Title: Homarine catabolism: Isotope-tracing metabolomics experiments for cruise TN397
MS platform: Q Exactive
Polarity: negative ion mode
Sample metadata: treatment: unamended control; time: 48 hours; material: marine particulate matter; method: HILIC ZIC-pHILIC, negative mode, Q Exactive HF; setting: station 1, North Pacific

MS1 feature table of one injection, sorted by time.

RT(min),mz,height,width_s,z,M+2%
6.47,158.035,1.1e5,5,-,-
6.47,150.030,1.1e5,5,-,-
6.47,93.045,1.1e5,18,-,-
6.47,119.035,1.1e5,5,-,-
6.47,185.046,1.1e5,15,-,-
6.47,196.062,1.0e5,16,-,-
6.47,164.057,1.0e5,5,-,-
6.47,211.074,1.0e5,7,-,-
6.47,96.044,9.5e4,29,-,-
6.47,152.082,9.4e4,6,-,-
6.47,241.084,9.0e4,8,-,-
6.47,177.041,8.4e4,9,-,-
6.47,243.100,8.1e4,7,-,-
6.47,199.062,7.6e4,23,-,-
6.47,114.055,7.3e4,19,-,-
6.47,168.077,6.6e4,6,-,-
6.47,215.094,5.3e4,9,-,-
6.47,176.046,5.3e4,14,-,-
6.47,199.098,4.4e4,5,-,-
6.48,119.060,1.9e5,9,-,-
6.48,222.970,5.1e4,8,-,-
6.50,82.960,6.1e4,19,-,-
6.51,98.966,1.6e5,20,-,-
6.54,93.000,6.0e4,38,-,-
6.54,134.894,4.7e4,16,-,-
6.54,131.060,4.4e4,10,-,-
6.56,61.027,8.2e4,30,-,-
6.60,124.059,7.3e4,10,-,-
6.60,96.019,6.3e4,8,-,-
6.62,95.979,4.5e5,168,-,-
6.62,88.987,5.8e4,107,-,-
6.62,224.094,4.5e4,8,-,-
6.62,109.941,4.5e4,16,-,-
6.63,116.024,2.7e5,9,-,-
6.63,214.081,8.9e4,26,-,-
6.63,192.089,7.3e4,10,-,-
6.63,123.030,6.7e4,11,-,-
6.63,223.074,6.4e4,7,-,-
6.63,205.073,5.9e4,10,-,-
6.63,214.110,4.5e4,8,-,-
6.63,124.035,4.3e4,17,-,-
6.65,76.987,3.7e5,9,-,-
6.65,96.976,3.2e5,161,-,-
6.65,98.035,1.6e5,8,-,-
6.65,76.003,1.3e5,20,-,-
6.65,122.054,7.3e4,8,-,-
6.65,119.048,6.9e4,7,-,-
6.65,97.051,6.2e4,10,-,-
6.65,135.038,5.7e4,11,-,-
6.65,180.077,5.1e4,6,-,-
6.65,116.034,4.6e4,8,-,-
6.65,158.035,4.1e4,9,-,-
6.66,94.029,1.6e5,24,-,-
6.66,112.051,1.0e5,9,-,-
6.66,218.105,8.1e4,6,-,-
6.66,243.100,7.7e4,7,-,-
6.66,171.138,6.4e4,38,-,-
6.68,213.089,1.3e5,9,-,-
6.68,61.036,1.1e5,38,-,-
6.68,149.054,5.6e4,12,-,-
6.70,98.966,1.4e5,7,-,-
6.70,129.055,5.2e4,16,-,-
6.70,172.070,4.2e4,6,-,-
6.71,61.027,1.1e5,7,-,-
6.71,210.078,1.1e5,10,-,-
6.71,164.057,6.2e4,7,-,-
6.71,147.056,6.2e4,8,-,-
6.71,189.089,6.0e4,5,-,-
6.71,239.113,4.4e4,8,-,-
6.73,159.030,6.9e4,8,-,-
6.73,80.011,6.5e4,34,-,-
6.77,78.918,4.0e4,20,-,-
6.79,116.928,3.2e5,72,-,-
6.79,213.074,1.0e5,8,-,-
6.79,136.939,5.4e4,8,-,-
6.79,221.155,4.7e4,14,-,-
6.79,336.328,4.1e4,5,-,-
6.82,117.055,7.9e4,23,-,-
6.82,183.067,7.6e4,55,-,-
6.82,143.035,4.8e4,17,-,-
6.82,116.034,4.7e4,12,-,-
6.82,193.073,4.3e4,14,-,-
6.83,95.979,4.3e5,7,-,-
6.83,157.012,4.8e4,26,-,-
6.86,178.062,5.1e4,23,-,-
6.88,77.968,4.9e4,11,-,-
6.88,117.020,4.8e4,14,-,-
6.89,98.955,1.8e5,25,-,-
6.89,98.966,1.2e5,5,-,-
6.89,97.958,6.4e4,51,-,-
6.91,201.089,4.3e4,9,-,-
6.96,122.035,2.8e5,6,-,-
6.97,61.017,4.5e5,8,-,-
6.97,196.063,4.9e4,6,-,-
6.97,211.912,4.7e4,10,-,-
6.99,61.027,9.2e4,25,-,-
6.99,61.004,8.0e4,29,-,-
7.00,119.034,6.6e4,49,-,-
7.00,112.039,5.0e4,20,-,-
7.02,130.086,1.6e5,14,-,-
7.03,75.993,4.3e4,8,-,-
7.05,98.966,1.6e5,17,-,-
7.05,117.045,5.3e4,44,-,-
7.05,144.975,4.1e4,11,-,-
7.08,114.935,6.7e4,19,-,-
7.09,159.029,2.3e5,19,-,-
7.09,129.038,1.1e5,17,-,-
7.09,79.956,8.1e4,27,-,-
7.11,135.030,1.4e5,18,-,-
7.11,179.057,6.7e4,18,-,-
7.11,146.054,5.6e4,33,-,-
7.11,139.937,5.1e4,29,-,-
7.11,112.014,5.1e4,41,-,-
7.12,129.018,6.0e4,16,-,-
7.12,203.093,5.6e4,31,-,-
7.15,79.029,4.8e4,14,-,-
7.17,117.928,4.8e4,54,-,-
7.17,117.019,3.8e4,6,-,-
7.18,130.040,4.1e5,30,-,-
7.18,120.019,8.2e4,36,-,-
7.18,196.063,8.1e4,13,-,-
7.18,103.039,5.7e4,27,-,-
7.18,205.073,3.9e4,6,-,-
7.18,199.074,3.8e4,6,-,-
7.20,293.176,4.9e4,16,-,-
7.20,134.960,4.8e4,7,-,-
7.22,151.039,4.9e4,36,-,-
7.22,283.638,4.3e4,12,-,-
7.22,134.046,3.9e4,6,-,-
7.23,117.091,7.5e4,20,-,-
7.23,112.039,5.2e4,6,-,-
7.26,121.059,5.0e4,15,-,-
7.29,137.940,2.2e5,73,-,-
7.29,114.935,8.3e4,16,-,-
7.29,68.024,5.9e4,10,-,-
7.31,95.979,4.8e5,31,-,-
7.31,61.001,2.5e5,8,-,-
7.31,61.036,8.2e4,27,-,-
7.32,308.048,4.6e4,11,-,-
7.32,156.056,4.2e4,16,-,-
7.34,76.987,2.1e5,9,-,-
7.34,98.966,1.4e5,6,-,-
7.34,213.074,1.1e5,15,-,-
7.34,336.328,4.3e4,11,-,-
7.34,117.020,4.3e4,8,-,-
7.34,78.966,4.3e4,6,-,-
7.35,214.081,1.0e5,30,-,-
7.37,139.016,2.1e5,16,-,-
7.38,109.005,5.4e4,11,-,-
7.40,129.055,5.9e4,46,-,-
7.41,155.001,7.7e4,11,-,-
7.43,85.040,6.5e4,23,-,-
7.43,117.019,4.5e4,9,-,-
7.43,151.051,4.3e4,13,-,-
7.44,170.996,1.2e5,83,-,-
7.44,337.907,5.8e4,67,-,-
7.46,115.050,6.2e4,7,-,-
7.46,116.034,5.3e4,12,-,-
7.46,154.061,4.2e4,23,-,-
7.47,66.009,4.2e5,7,-,-
7.47,122.035,3.6e5,12,-,-
7.47,95.024,3.4e5,10,-,-
7.47,171.067,3.1e5,10,-,-
7.47,175.062,2.5e5,6,-,-
7.47,108.056,2.4e5,7,-,-
7.47,135.067,2.2e5,7,-,-
7.47,177.078,1.9e5,6,-,-
7.47,134.071,1.9e5,9,-,-
7.47,160.062,1.7e5,5,-,-
7.47,84.019,1.5e5,6,-,-
7.47,179.057,1.3e5,4,-,-
7.47,174.078,1.0e5,10,-,-
7.47,225.089,9.5e4,7,-,-
7.47,151.062,9.1e4,6,-,-
7.47,149.083,8.8e4,6,-,-
7.47,112.039,8.6e4,5,-,-
7.47,137.046,8.1e4,8,-,-
7.47,164.046,8.0e4,29,-,-
7.47,193.073,7.8e4,5,-,-
7.47,79.029,7.7e4,7,-,-
7.47,178.062,7.1e4,5,-,-
7.47,154.087,6.7e4,42,-,-
7.47,139.050,6.3e4,21,-,-
7.47,99.055,5.9e4,33,-,-
7.47,93.019,5.7e4,26,-,-
7.47,205.073,5.7e4,5,-,-
7.47,150.030,5.7e4,30,-,-
7.47,192.088,5.4e4,5,-,-
7.47,176.082,5.3e4,5,-,-
7.47,201.078,5.3e4,10,-,-
7.47,126.030,5.2e4,13,-,-
7.47,85.003,5.0e4,12,-,-
7.47,137.054,4.4e4,5,-,-
7.49,172.062,1.6e5,10,-,-
7.49,173.083,1.6e5,7,-,-
7.49,61.027,8.4e4,7,-,-
7.49,148.062,8.3e4,10,-,-
7.49,204.089,7.2e4,12,-,-
7.49,191.093,6.4e4,5,-,-
7.49,188.057,6.3e4,7,-,-
7.49,158.072,5.7e4,14,-,-
7.49,187.073,4.8e4,5,-,-
7.49,242.104,4.2e4,5,-,-
7.50,76.987,3.5e5,8,-,-
7.50,143.035,4.8e4,7,-,-
7.50,210.079,4.6e4,7,-,-
7.52,228.070,6.1e4,46,-,-
7.52,142.040,5.3e4,8,-,-
7.54,98.966,1.4e5,6,-,-
7.55,162.041,2.2e5,23,-,-
7.55,129.018,4.0e4,9,-,-
7.57,126.986,5.9e4,20,-,-
7.58,173.957,4.1e4,24,-,-
7.60,168.049,1.2e5,184,-,-
7.60,61.004,5.8e4,7,-,-
7.60,114.935,4.5e4,5,-,-
7.60,171.138,4.3e4,5,-,-
7.61,80.011,5.9e4,46,-,-
7.63,96.976,3.2e5,34,-,-
7.63,124.051,2.0e5,5,-,-
7.63,95.975,9.0e4,110,-,-
7.63,78.966,7.6e4,25,-,-
7.63,115.006,4.9e4,7,-,-
7.63,257.939,4.5e4,22,-,-
7.63,226.933,4.5e4,15,-,-
7.64,95.979,4.8e5,16,-,-
7.64,154.947,1.2e5,35,-,-
7.64,61.036,8.3e4,20,-,-
7.64,211.912,4.4e4,16,-,-
7.66,87.044,4.0e5,138,-,-
7.66,216.089,8.7e4,6,-,-
7.66,174.067,8.6e4,38,-,-
7.66,122.071,6.9e4,6,-,-
7.66,94.040,6.8e4,16,-,-
7.66,119.034,6.6e4,8,-,-
7.66,147.030,4.9e4,17,-,-
7.66,199.074,4.8e4,11,-,-
7.66,117.045,3.9e4,7,-,-
7.67,114.935,6.1e4,8,-,-
7.69,172.957,4.1e5,24,-,-
7.69,194.905,8.7e4,23,-,-
7.69,235.954,6.3e4,27,-,-
7.70,61.027,8.4e4,18,-,-
7.70,61.009,5.1e4,18,-,-
7.72,76.987,2.7e5,5,-,-
7.72,134.960,6.0e4,37,-,-
7.72,151.039,4.4e4,20,-,-
7.73,173.957,5.2e4,11,-,-
7.73,239.113,4.3e4,26,-,-
7.75,85.040,5.0e4,14,-,-
7.78,180.052,8.7e4,15,-,-
7.78,115.050,5.3e4,20,-,-
7.79,191.093,6.6e4,8,-,-
7.79,188.057,4.0e4,7,-,-
7.81,200.094,9.5e4,5,-,-
7.81,158.072,7.5e4,6,-,-
7.81,225.089,6.8e4,13,-,-
7.81,210.078,5.6e4,16,-,-
7.81,94.004,5.1e4,12,-,-
7.81,117.019,5.1e4,13,-,-
7.81,204.089,4.6e4,8,-,-
7.81,203.093,4.3e4,12,-,-
7.81,115.029,4.2e4,14,-,-
7.81,191.057,3.8e4,14,-,-
7.82,117.928,4.1e4,12,-,-
7.84,146.054,4.6e4,14,-,-
7.85,84.027,6.2e4,24,-,-
7.85,228.089,4.7e4,7,-,-
7.85,137.071,4.0e4,8,-,-
7.85,117.045,3.8e4,5,-,-
7.87,96.976,3.1e5,19,-,-
7.87,76.003,8.3e4,18,-,-
7.87,471.944,7.6e4,5,-,-
7.87,199.170,5.2e4,19,-,-
7.89,226.930,3.9e4,14,-,-
7.90,116.928,1.6e5,17,-,-
7.90,214.081,1.2e5,20,-,-
7.90,108.995,6.4e4,8,-,-
7.90,77.968,6.1e4,60,-,-
7.92,61.002,2.2e5,4,-,-
7.92,211.912,6.3e4,16,-,-
7.95,213.074,1.1e5,35,-,-
7.95,82.960,6.1e4,68,-,-
7.95,157.011,5.4e4,5,-,-
7.95,293.177,5.3e4,15,-,-
7.95,337.907,4.4e4,9,-,-
7.95,212.236,4.3e4,6,-,-
7.95,93.019,4.1e4,14,-,-
7.96,112.039,3.7e4,4,-,-
7.98,61.005,5.2e4,6,-,-
7.98,248.766,5.2e4,7,-,-
7.99,116.071,2.5e5,15,-,-
7.99,102.055,2.1e5,60,-,-
8.01,76.987,2.2e5,11,-,-
8.01,167.057,1.6e5,193,-,-
8.01,107.037,6.4e4,11,-,-
8.01,305.680,5.4e4,12,-,-
8.01,100.003,5.2e4,24,-,-
8.02,178.072,4.3e5,15,-,-
8.02,165.078,3.7e4,6,-,-
8.04,137.046,4.1e4,7,-,-
8.05,195.998,9.0e4,8,-,-
8.05,253.884,8.7e4,6,-,-
8.05,197.996,7.3e4,6,-,-
8.08,112.014,5.8e4,28,-,-
8.10,277.922,6.1e4,7,-,-
8.11,182.824,3.7e5,38,-,-
8.11,218.896,8.0e4,23,-,-
8.13,78.954,9.7e4,7,-,-
8.13,290.007,7.2e4,14,-,-
8.13,358.874,6.0e4,10,-,-
8.13,114.935,5.3e4,24,-,-
8.14,146.071,4.0e5,6,-,-
8.14,108.056,4.0e5,6,-,-
8.14,162.067,3.7e5,6,-,-
8.14,189.078,3.4e5,4,-,-
8.14,173.083,3.3e5,10,-,-
8.14,119.024,3.2e5,14,-,-
8.14,177.078,3.1e5,10,-,-
8.14,149.046,3.1e5,6,-,-
8.14,198.078,2.8e5,8,-,-
8.14,144.056,2.7e5,10,-,-
8.14,146.035,2.5e5,5,-,-
8.14,161.046,2.4e5,12,-,-
8.14,190.073,2.3e5,17,-,-
8.14,160.051,2.3e5,11,-,-
8.14,61.115,2.3e5,7,-,-
8.14,178.062,2.2e5,8,-,-
8.14,116.024,2.0e5,18,-,-
8.14,162.078,2.0e5,8,-,-
8.14,187.062,1.9e5,16,-,-
8.14,161.083,1.8e5,21,-,-
8.14,173.046,1.8e5,16,-,-
8.14,119.060,1.5e5,22,-,-
8.14,139.050,1.3e5,10,-,-
8.14,188.093,1.2e5,18,-,-
8.14,169.051,1.1e5,10,-,-
8.14,123.019,9.2e4,10,-,-
8.14,96.008,9.1e4,49,-,-
8.16,61.036,1.2e5,23,-,-
8.16,267.074,1.0e5,17,-,-
8.16,141.922,8.2e4,29,-,-
8.16,292.005,6.8e4,40,-,-
8.17,186.078,4.1e5,6,-,-
8.19,124.051,5.0e5,19,-,-
8.19,150.066,4.7e5,8,-,-
8.19,111.055,4.3e5,20,-,-
8.19,160.062,3.5e5,17,-,-
8.19,138.066,3.2e5,16,-,-
8.19,108.019,3.1e5,14,-,-
8.19,134.071,2.7e5,7,-,-
8.19,90.970,2.5e5,75,-,-
8.19,179.057,2.4e5,10,-,-
8.19,121.040,2.1e5,10,-,-
8.19,104.024,1.8e5,6,-,-
8.19,213.089,1.6e5,11,-,-
8.19,98.955,1.3e5,9,-,-
8.19,146.054,1.2e5,11,-,-
8.19,183.067,1.1e5,14,-,-
8.19,61.004,1.1e5,6,-,-
8.19,140.046,1.1e5,15,-,-
8.19,110.043,1.1e5,16,-,-
8.19,138.030,8.3e4,37,-,-
8.19,117.045,6.4e4,6,-,-
8.22,162.840,8.3e4,33,-,-
8.22,332.860,7.9e4,10,-,-
8.24,107.024,3.5e5,20,-,-
8.24,93.008,3.0e5,20,-,-
8.24,303.887,2.1e5,22,-,-
8.24,158.844,9.0e4,34,-,-
8.24,117.091,6.9e4,50,-,-
8.27,262.739,3.6e5,24,-,-
8.27,115.075,3.3e5,111,-,-
8.27,73.028,2.8e5,163,-,-
8.30,108.056,2.6e5,6,-,-
8.30,96.984,1.1e5,49,-,-
8.30,72.992,1.0e5,48,-,-
8.30,87.019,7.8e4,56,-,-
8.30,101.035,6.5e4,66,-,-
8.30,226.926,6.2e4,6,-,-
8.30,181.842,5.6e4,6,-,-
8.30,122.071,4.7e4,10,-,-
8.31,303.681,1.4e5,49,-,-
8.31,115.039,1.0e5,21,-,-
8.31,95.975,7.7e4,30,-,-
8.33,146.071,3.0e5,5,-,-
8.33,137.035,1.7e5,23,-,-
8.33,160.842,1.5e5,28,-,-
8.34,91.021,2.6e5,69,-,-
8.34,63.999,1.0e5,124,-,-
8.36,180.842,4.6e5,44,-,-
8.36,143.920,9.2e4,12,-,-
8.36,255.882,8.2e4,24,-,-
8.38,184.822,1.9e5,36,-,-
8.38,80.877,1.9e5,8,-,-
8.38,78.881,1.7e5,8,-,-
8.38,61.036,1.2e5,33,-,-
8.38,80.902,9.2e4,26,-,-
8.39,96.911,1.6e5,6,-,-
8.39,61.027,1.4e5,30,-,-
